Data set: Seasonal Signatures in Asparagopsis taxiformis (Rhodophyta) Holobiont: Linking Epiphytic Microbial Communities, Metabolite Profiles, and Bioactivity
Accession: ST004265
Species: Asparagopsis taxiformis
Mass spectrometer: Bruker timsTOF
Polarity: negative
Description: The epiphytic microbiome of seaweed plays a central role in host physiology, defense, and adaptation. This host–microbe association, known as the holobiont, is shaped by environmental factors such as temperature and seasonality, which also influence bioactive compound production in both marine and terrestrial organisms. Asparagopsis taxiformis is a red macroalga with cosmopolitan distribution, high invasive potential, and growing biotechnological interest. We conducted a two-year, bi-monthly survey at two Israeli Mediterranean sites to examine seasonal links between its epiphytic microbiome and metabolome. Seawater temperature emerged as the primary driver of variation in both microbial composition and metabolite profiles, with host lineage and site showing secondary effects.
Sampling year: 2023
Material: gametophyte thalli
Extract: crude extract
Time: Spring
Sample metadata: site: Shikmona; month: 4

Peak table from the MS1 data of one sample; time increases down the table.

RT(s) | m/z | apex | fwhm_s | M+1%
279 | 286.7713 | 7.1e4 | 12 | 3
286 | 304.9324 | 5.2e3 | 8 | -
289 | 436.7524 | 9.5e3 | 7 | -
289 | 434.7543 | 9.1e3 | 8 | -
290 | 242.1765 | 7.4e3 | 7 | -
291 | 286.8119 | 1.7e4 | 48 | -
293 | 284.8147 | 1.7e4 | 55 | -
294 | 288.8088 | 5.7e3 | 50 | -
297 | 332.7185 | 8.6e3 | 32 | -
298 | 328.7232 | 1.0e5 | 32 | 4
298 | 160.8430 | 1.0e5 | 45 | -
298 | 326.7253 | 8.8e4 | 32 | 4
298 | 158.8451 | 5.0e4 | 43 | -
298 | 162.8410 | 4.7e4 | 46 | -
298 | 324.7274 | 2.7e4 | 33 | 5
300 | 452.6295 | 1.1e4 | 7 | -
300 | 454.6279 | 7.9e3 | 7 | -
300 | 450.6318 | 7.5e3 | 9 | -
301 | 146.9493 | 2.8e4 | 7 | -
301 | 412.7258 | 1.7e4 | 7 | -
301 | 148.9462 | 8.5e3 | 7 | -
303 | 414.7235 | 2.1e4 | 7 | -
303 | 430.8285 | 1.6e4 | 10 | 11
303 | 416.7213 | 1.0e4 | 7 | -
303 | 410.7277 | 5.2e3 | 7 | -
306 | 458.6730 | 1.6e4 | 8 | -
306 | 190.8986 | 1.1e4 | 7 | -
306 | 456.6750 | 1.0e4 | 8 | -
306 | 192.8966 | 1.0e4 | 7 | -
306 | 460.6713 | 9.5e3 | 7 | -
307 | 181.1345 | 2.6e5 | 7 | 11
310 | 506.6593 | 2.4e4 | 7 | -
310 | 504.6613 | 2.2e4 | 7 | -
310 | 238.8848 | 2.2e4 | 7 | -
310 | 502.6630 | 7.8e3 | 7 | -
310 | 508.6572 | 7.4e3 | 6 | -
314 | 414.7232 | 2.3e4 | 7 | -
314 | 412.7255 | 2.2e4 | 5 | -
314 | 416.7211 | 1.2e4 | 7 | -
314 | 138.9400 | 9.6e3 | 8 | -
314 | 140.9381 | 8.4e3 | 8 | -
314 | 250.7537 | 8.1e3 | 27 | -
314 | 252.7516 | 8.0e3 | 27 | -
314 | 410.7275 | 6.8e3 | 7 | -
316 | 222.8706 | 5.0e3 | 10 | -
319 | 240.7518 | 1.3e4 | 7 | -
319 | 408.6314 | 1.1e4 | 7 | -
319 | 480.6165 | 5.9e3 | 7 | -
319 | 476.6203 | 4.9e3 | 7 | -
319 | 434.6287 | 4.8e3 | 7 | -
319 | 410.6295 | 4.5e3 | 6 | -
320 | 406.6336 | 1.3e4 | 7 | -
320 | 238.7537 | 1.2e4 | 7 | -
320 | 404.6357 | 8.0e3 | 7 | -
320 | 478.6183 | 7.6e3 | 7 | -
320 | 194.8040 | 4.6e3 | 7 | -
320 | 242.7497 | 4.5e3 | 6 | -
320 | 236.7558 | 4.3e3 | 7 | -
324 | 239.0778 | 2.0e4 | 31 | 18
324 | 448.6441 | 6.7e3 | 7 | -
324 | 450.6423 | 5.4e3 | 7 | -
327 | 418.1999 | 3.4e4 | 7 | 23
329 | 293.1761 | 1.0e5 | 6 | 19
329 | 236.1057 | 3.3e4 | 8 | 19
329 | 221.1548 | 2.1e4 | 6 | 16
329 | 157.1236 | 9.6e3 | 8 | -
329 | 315.1587 | 5.2e3 | 6 | -
331 | 310.7708 | 4.4e3 | 8 | -
334 | 277.1812 | 2.2e4 | 7 | 20
334 | 309.1713 | 6.3e3 | 12 | -
336 | 500.6844 | 4.9e3 | 7 | -
345 | 370.6749 | 2.6e4 | 82 | -
347 | 540.5803 | 5.0e3 | 7 | -
347 | 206.9500 | 5.0e3 | 144 | -
348 | 368.6770 | 7.0e3 | 73 | -
348 | 528.6792 | 5.8e3 | 7 | -
348 | 526.6808 | 4.4e3 | 6 | -
351 | 376.6690 | 6.3e3 | 83 | -
353 | 374.6708 | 2.4e4 | 83 | -
354 | 228.9321 | 6.2e3 | 119 | -
359 | 372.6729 | 3.7e4 | 83 | -
361 | 496.1106 | 2.0e4 | 7 | 29
361 | 578.0357 | 6.6e3 | 7 | 29
362 | 421.1621 | 4.7e3 | 8 | -
365 | 528.5532 | 2.0e4 | 6 | -
365 | 376.7089 | 4.4e3 | 79 | -
366 | 526.5550 | 1.7e4 | 6 | -
366 | 618.6663 | 1.3e4 | 6 | -
366 | 530.5508 | 1.2e4 | 6 | -
366 | 368.7179 | 1.1e4 | 7 | -
366 | 620.6640 | 9.8e3 | 6 | -
366 | 366.7202 | 9.2e3 | 7 | -
366 | 524.5574 | 8.1e3 | 6 | -
366 | 616.6685 | 7.2e3 | 6 | -
366 | 373.1409 | 6.4e3 | 10 | -
366 | 405.1667 | 6.3e3 | 10 | -
366 | 370.7159 | 5.4e3 | 5 | -
368 | 574.5413 | 1.4e4 | 6 | -
368 | 576.5393 | 1.1e4 | 6 | -
368 | 103.0038 | 8.2e3 | 7 | -
368 | 572.5437 | 8.1e3 | 6 | -
368 | 122.9676 | 4.7e3 | 134 | -
368 | 578.5371 | 4.6e3 | 6 | -
370 | 277.1810 | 3.1e5 | 7 | 18
373 | 570.5047 | 2.5e4 | 6 | -
375 | 572.5028 | 3.0e4 | 6 | 6
375 | 318.7436 | 1.4e4 | 6 | -
375 | 320.7414 | 1.3e4 | 6 | -
375 | 568.5065 | 1.0e4 | 6 | -
375 | 576.4986 | 9.2e3 | 7 | -
375 | 206.1551 | 5.6e3 | 7 | -
375 | 316.7457 | 5.1e3 | 5 | -
375 | 252.7517 | 4.6e3 | 17 | -
376 | 374.7114 | 6.2e3 | 74 | -
377 | 235.1216 | 1.7e4 | 6 | 21
377 | 221.1547 | 1.3e4 | 6 | -
377 | 153.1286 | 6.4e3 | 6 | -
377 | 292.1922 | 6.3e3 | 6 | -
379 | 259.1917 | 6.8e3 | 40 | 21
380 | 712.5135 | 7.9e3 | 7 | -
380 | 710.5158 | 6.5e3 | 7 | -
380 | 714.5119 | 5.9e3 | 7 | -
381 | 223.0284 | 9.9e3 | 7 | -
381 | 239.0598 | 4.4e3 | 6 | -
382 | 188.9395 | 1.1e4 | 155 | -
382 | 608.4616 | 4.8e3 | 8 | -
383 | 606.4635 | 5.6e3 | 7 | -
390 | 297.1532 | 5.1e3 | 23 | -
391 | 403.1507 | 5.9e3 | 8 | -
396 | 140.9378 | 2.2e4 | 7 | -
396 | 138.9400 | 2.2e4 | 7 | -
396 | 126.9221 | 1.8e4 | 7 | -
396 | 446.7090 | 9.3e3 | 7 | -
396 | 386.6881 | 7.2e3 | 7 | -
396 | 448.7073 | 7.0e3 | 7 | -
396 | 444.7114 | 6.1e3 | 7 | -
396 | 388.6862 | 5.4e3 | 7 | -
396 | 384.6903 | 5.2e3 | 7 | -
398 | 527.2531 | 1.1e5 | 6 | 27
398 | 124.9243 | 1.8e4 | 7 | -
398 | 549.2351 | 1.1e4 | 7 | 28
398 | 432.6938 | 6.6e3 | 7 | -
398 | 571.2170 | 5.8e3 | 8 | -
398 | 430.6957 | 4.4e3 | 7 | -
399 | 445.1866 | 8.3e4 | 7 | 28
399 | 265.1081 | 1.2e4 | 7 | -
399 | 145.0506 | 7.4e3 | 7 | -
399 | 771.3382 | 5.9e3 | 4 | -
399 | 425.1575 | 5.5e3 | 7 | -
399 | 418.6611 | 5.4e3 | 41 | -
401 | 265.1480 | 2.4e4 | 6 | 12
402 | 216.8330 | 7.6e3 | 11 | -
406 | 553.2689 | 6.4e3 | 8 | 40
406 | 291.2001 | 6.3e3 | 11 | 18
407 | 512.6835 | 7.8e3 | 6 | -
407 | 514.6822 | 6.4e3 | 6 | -
407 | 510.6859 | 5.4e3 | 6 | -
410 | 269.1328 | 1.1e4 | 7 | 32
410 | 258.8434 | 8.8e3 | 9 | -
411 | 420.6589 | 4.7e3 | 50 | -
411 | 260.8417 | 4.3e3 | 9 | -
412 | 594.9630 | 4.7e3 | 6 | -
414 | 325.1844 | 4.1e4 | 11 | 21
415 | 270.1406 | 2.9e4 | 7 | 28
415 | 311.1687 | 1.2e4 | 11 | 23
415 | 286.8384 | 8.7e3 | 7 | -
415 | 288.8364 | 4.8e3 | 6 | -
417 | 351.2212 | 5.8e3 | 7 | -
418 | 309.1741 | 9.5e3 | 6 | -
419 | 238.7535 | 5.0e3 | 6 | -
419 | 240.7515 | 4.7e3 | 6 | -
420 | 305.2159 | 4.5e3 | 11 | -
422 | 199.1704 | 1.4e4 | 7 | -
422 | 715.1428 | 4.3e3 | 7 | -
423 | 344.8282 | 6.2e3 | 8 | -
423 | 639.2411 | 4.9e3 | 13 | 32
425 | 555.2846 | 7.6e5 | 7 | 28
425 | 481.2573 | 4.4e4 | 11 | 24
425 | 577.2665 | 3.4e4 | 9 | 28
425 | 599.2487 | 1.3e4 | 12 | 26
425 | 278.1482 | 6.5e3 | 7 | -
426 | 277.1487 | 5.1e4 | 7 | 34
426 | 637.2876 | 6.2e3 | 9 | 26
426 | 353.2008 | 5.4e3 | 7 | -
426 | 505.3019 | 4.7e3 | 6 | -
427 | 470.7244 | 1.0e4 | 8 | -
430 | 483.2730 | 6.0e4 | 6 | 24
431 | 284.1566 | 1.6e4 | 9 | 33
431 | 505.2548 | 5.2e3 | 7 | -
431 | 618.4906 | 5.0e3 | 5 | -
431 | 616.4919 | 4.8e3 | 5 | -
434 | 421.2266 | 5.4e4 | 6 | 22
434 | 293.1785 | 1.2e4 | 7 | 16
436 | 287.2230 | 1.3e4 | 52 | -
437 | 509.2888 | 8.4e3 | 6 | 25
439 | 653.3218 | 8.1e3 | 6 | 37
439 | 656.9605 | 6.2e3 | 6 | -
439 | 658.9585 | 5.5e3 | 8 | -
440 | 188.9395 | 7.0e3 | 22 | -
442 | 485.2812 | 4.4e3 | 6 | -
445 | 339.2003 | 1.2e4 | 11 | 23
445 | 225.1861 | 4.9e3 | 10 | -
446 | 683.3319 | 4.4e3 | 6 | -
447 | 463.2914 | 9.2e3 | 6 | 31
447 | 523.3118 | 5.8e3 | 7 | -
449 | 337.2056 | 6.3e3 | 5 | -
449 | 606.9982 | 5.7e3 | 12 | -
451 | 653.3756 | 1.3e5 | 6 | 33
451 | 713.3967 | 1.0e5 | 6 | 36
451 | 675.3575 | 2.0e4 | 6 | 35
451 | 699.3806 | 1.1e4 | 6 | 37
451 | 213.1860 | 9.6e3 | 8 | -
451 | 697.3398 | 6.9e3 | 6 | 36
451 | 689.3516 | 6.0e3 | 6 | -
451 | 243.1966 | 5.3e3 | 49 | -
451 | 543.0733 | 5.0e3 | 11 | -
452 | 515.4065 | 1.0e4 | 9 | 29
454 | 583.3157 | 1.2e4 | 6 | 31
457 | 452.2778 | 1.9e4 | 7 | 24
457 | 569.6216 | 9.3e3 | 13 | -
459 | 473.2825 | 1.1e4 | 7 | 36
461 | 251.2016 | 4.6e3 | 8 | -
463 | 554.3460 | 2.7e4 | 6 | 27
464 | 513.3348 | 1.4e4 | 10 | 33
465 | 478.2938 | 1.1e4 | 7 | 34
466 | 299.2017 | 9.1e3 | 7 | 25
466 | 438.2984 | 4.7e3 | 6 | -
472 | 481.3086 | 2.7e4 | 12 | 28
472 | 580.3619 | 1.2e4 | 8 | 35
472 | 239.2017 | 1.0e4 | 7 | -
473 | 694.9350 | 1.5e4 | 6 | 16
473 | 517.2857 | 1.5e4 | 11 | 28
473 | 233.1549 | 1.2e4 | 7 | -
473 | 692.9376 | 1.1e4 | 6 | -
473 | 690.9400 | 4.6e3 | 7 | -
475 | 255.2332 | 4.6e4 | 11 | 17
475 | 540.3673 | 1.1e4 | 8 | 40
479 | 301.2176 | 1.1e4 | 10 | 21
480 | 227.2019 | 2.9e5 | 8 | 15
480 | 561.2354 | 5.8e3 | 9 | 24
481 | 661.4171 | 5.2e3 | 6 | -
483 | 579.0502 | 9.0e3 | 5 | -
483 | 581.0475 | 6.2e3 | 6 | -
483 | 577.0522 | 4.9e3 | 5 | -
483 | 623.0761 | 4.5e3 | 6 | -
485 | 521.3333 | 4.4e3 | 6 | -
486 | 277.2176 | 8.5e3 | 9 | -
488 | 491.3228 | 2.0e5 | 5 | 27
488 | 551.3440 | 1.7e5 | 5 | 29
488 | 537.3284 | 2.9e4 | 5 | 31
488 | 527.2995 | 2.6e4 | 6 | 29
488 | 513.3052 | 2.0e4 | 7 | 27
488 | 573.2477 | 5.8e3 | 9 | -
488 | 571.2507 | 5.7e3 | 9 | -
488 | 573.3259 | 4.9e3 | 7 | -
488 | 619.2356 | 4.6e3 | 10 | -
488 | 535.2878 | 4.5e3 | 9 | -
491 | 525.3254 | 6.3e3 | 6 | -
492 | 597.0163 | 1.1e4 | 6 | 23
492 | 595.0193 | 6.0e3 | 5 | -
492 | 601.0110 | 4.4e3 | 6 | -
496 | 480.3096 | 9.8e3 | 8 | -
497 | 205.1599 | 1.8e5 | 7 | 15
497 | 517.3381 | 9.2e3 | 8 | 30
497 | 577.3598 | 8.6e3 | 8 | 28
500 | 253.2176 | 1.7e5 | 10 | 18
501 | 527.3414 | 1.0e4 | 5 | -
503 | 291.1968 | 2.1e4 | 5 | -
504 | 281.2488 | 1.2e4 | 19 | 23
506 | 303.2334 | 2.6e4 | 8 | 22
506 | 539.3411 | 7.2e3 | 7 | -
508 | 241.2176 | 1.4e5 | 7 | 15
508 | 465.3140 | 6.4e4 | 13 | 31
511 | 689.4480 | 5.8e3 | 5 | -
512 | 353.3066 | 2.6e4 | 6 | 26
512 | 301.2173 | 5.3e3 | 14 | -
513 | 279.2333 | 7.8e4 | 8 | 21
513 | 541.3575 | 4.4e3 | 5 | -
517 | 532.3406 | 5.1e3 | 7 | -
521 | 439.3065 | 1.3e4 | 11 | 27
521 | 484.3051 | 6.2e3 | 5 | -
523 | 271.2281 | 9.6e3 | 64 | -
523 | 477.3039 | 8.9e3 | 6 | -
524 | 307.1957 | 5.2e3 | 32 | -
525 | 306.1996 | 1.3e4 | 38 | -
526 | 267.2330 | 3.6e4 | 11 | 18
526 | 412.3427 | 1.5e4 | 6 | 30
526 | 352.3220 | 1.5e4 | 6 | 24
526 | 351.2903 | 1.4e4 | 8 | 25
526 | 549.3823 | 5.3e3 | 7 | -
528 | 355.0564 | 2.4e4 | 25 | 16
529 | 519.3546 | 5.8e3 | 9 | -
529 | 534.3020 | 5.6e3 | 6 | -
531 | 305.2490 | 9.4e3 | 12 | 33
531 | 372.9630 | 5.3e3 | 6 | -
531 | 428.3380 | 4.4e3 | 10 | -
532 | 479.3195 | 1.8e4 | 6 | -
537 | 255.2332 | 2.6e6 | 8 | 17
537 | 585.5283 | 4.0e4 | 10 | 43
537 | 330.2909 | 1.6e4 | 61 | -
537 | 491.3203 | 1.1e4 | 6 | 31
537 | 561.4376 | 6.9e3 | 8 | 48
538 | 785.4511 | 1.9e4 | 7 | 41
538 | 590.4456 | 1.1e4 | 7 | 35
538 | 563.3986 | 6.9e3 | 8 | -
538 | 729.6250 | 6.3e3 | 10 | 64
538 | 323.2206 | 5.0e3 | 7 | -
540 | 667.4095 | 1.8e4 | 8 | 39
540 | 549.3835 | 1.4e4 | 7 | 34
542 | 493.3354 | 8.0e3 | 6 | -
548 | 126.9049 | 6.3e5 | 154 | -
548 | 721.4557 | 7.9e3 | 5 | -
548 | 303.2332 | 4.5e3 | 10 | -
550 | 281.2487 | 5.4e5 | 9 | 21
550 | 655.4214 | 1.0e5 | 7 | 45
550 | 596.9672 | 2.3e4 | 6 | 22
550 | 594.9698 | 2.2e4 | 6 | -
550 | 563.3982 | 1.9e4 | 11 | 37
550 | 691.3978 | 1.6e4 | 6 | -
550 | 604.4613 | 1.5e4 | 7 | 35
550 | 611.5436 | 1.1e4 | 9 | 48
550 | 650.9542 | 7.7e3 | 6 | -
550 | 592.9721 | 7.1e3 | 6 | -
550 | 331.0569 | 7.0e3 | 7 | -
550 | 693.3960 | 6.8e3 | 6 | -
550 | 600.9616 | 6.1e3 | 6 | -
550 | 648.9572 | 5.1e3 | 6 | -
550 | 652.9520 | 5.0e3 | 6 | -
552 | 295.2643 | 1.6e4 | 11 | 18
552 | 672.2926 | 1.5e4 | 21 | 31
552 | 124.9244 | 8.2e3 | 31 | -
552 | 787.4655 | 7.5e3 | 9 | 43
552 | 494.2681 | 4.3e3 | 7 | -
554 | 737.4509 | 1.7e5 | 7 | 42
554 | 658.2770 | 1.8e4 | 21 | 30
554 | 701.3271 | 1.4e4 | 30 | -
554 | 434.2462 | 7.4e3 | 7 | -
554 | 432.2484 | 7.4e3 | 7 | -
554 | 126.9219 | 7.0e3 | 42 | -
554 | 470.2231 | 4.4e3 | 7 | -
555 | 640.3026 | 5.7e3 | 28 | 34
557 | 763.4658 | 4.8e4 | 7 | 44
557 | 695.3115 | 1.6e4 | 7 | -
557 | 516.2879 | 7.0e3 | 32 | -
557 | 681.2953 | 6.0e3 | 7 | -
557 | 529.4221 | 4.4e3 | 11 | -
559 | 700.3237 | 4.2e4 | 30 | -
559 | 288.7784 | 1.3e4 | 25 | -
560 | 443.2419 | 2.6e4 | 58 | 33
560 | 843.3914 | 6.6e3 | 9 | 41
560 | 606.4399 | 6.5e3 | 7 | -
560 | 782.8868 | 4.9e3 | 9 | -
560 | 813.4807 | 4.5e3 | 7 | -
562 | 407.2653 | 9.7e4 | 60 | 31
562 | 307.2642 | 1.4e4 | 9 | -
562 | 589.4140 | 1.2e4 | 9 | 37
562 | 925.3381 | 5.7e3 | 7 | -
562 | 510.2619 | 5.2e3 | 9 | 38
564 | 172.9104 | 2.4e4 | 42 | -
564 | 789.4816 | 8.8e3 | 9 | 51
566 | 839.4974 | 1.4e5 | 9 | 50
566 | 269.2485 | 1.1e5 | 18 | 19
566 | 577.4136 | 1.9e4 | 9 | 31
566 | 751.4657 | 1.4e4 | 8 | -
566 | 618.4417 | 4.3e3 | 16 | -
568 | 467.2864 | 3.1e4 | 55 | 33
568 | 453.2707 | 2.2e4 | 41 | 39
570 | 479.3741 | 4.0e4 | 6 | 31
570 | 409.2647 | 1.0e4 | 62 | 27
570 | 815.4980 | 4.7e3 | 7 | -
572 | 1001.3699 | 1.2e4 | 11 | 52
572 | 239.0599 | 9.6e3 | 11 | 18
572 | 691.4546 | 6.8e3 | 9 | 36
572 | 598.4514 | 5.7e3 | 7 | -
572 | 559.4029 | 4.5e3 | 7 | -
574 | 591.4299 | 4.2e4 | 9 | 36
574 | 499.0924 | 1.4e4 | 6 | -
574 | 242.1762 | 1.2e4 | 11 | -
574 | 559.1143 | 9.9e3 | 6 | -
574 | 497.0960 | 9.6e3 | 6 | -
574 | 547.0962 | 8.9e3 | 6 | -
576 | 765.4823 | 1.6e6 | 6 | 42
576 | 470.9685 | 4.6e3 | 9 | -
579 | 791.4976 | 7.0e4 | 6 | 42
579 | 575.4343 | 1.0e4 | 6 | -
579 | 157.1234 | 7.2e3 | 13 | -
581 | 658.2768 | 3.3e4 | 13 | -
581 | 672.2924 | 2.0e4 | 13 | -
581 | 841.5116 | 1.3e4 | 9 | 47
581 | 567.3899 | 1.3e4 | 9 | 39
581 | 600.4667 | 1.2e4 | 8 | 46
581 | 573.4190 | 1.0e4 | 8 | -
581 | 953.3704 | 8.8e3 | 8 | -
583 | 295.2643 | 1.3e5 | 11 | 22
583 | 561.4190 | 3.0e4 | 8 | 30
583 | 720.2939 | 6.6e3 | 15 | 30
583 | 839.5881 | 4.9e3 | 21 | 53
585 | 223.0283 | 8.0e3 | 11 | -
587 | 779.4974 | 2.7e4 | 8 | 48
587 | 605.4453 | 8.3e3 | 11 | 35
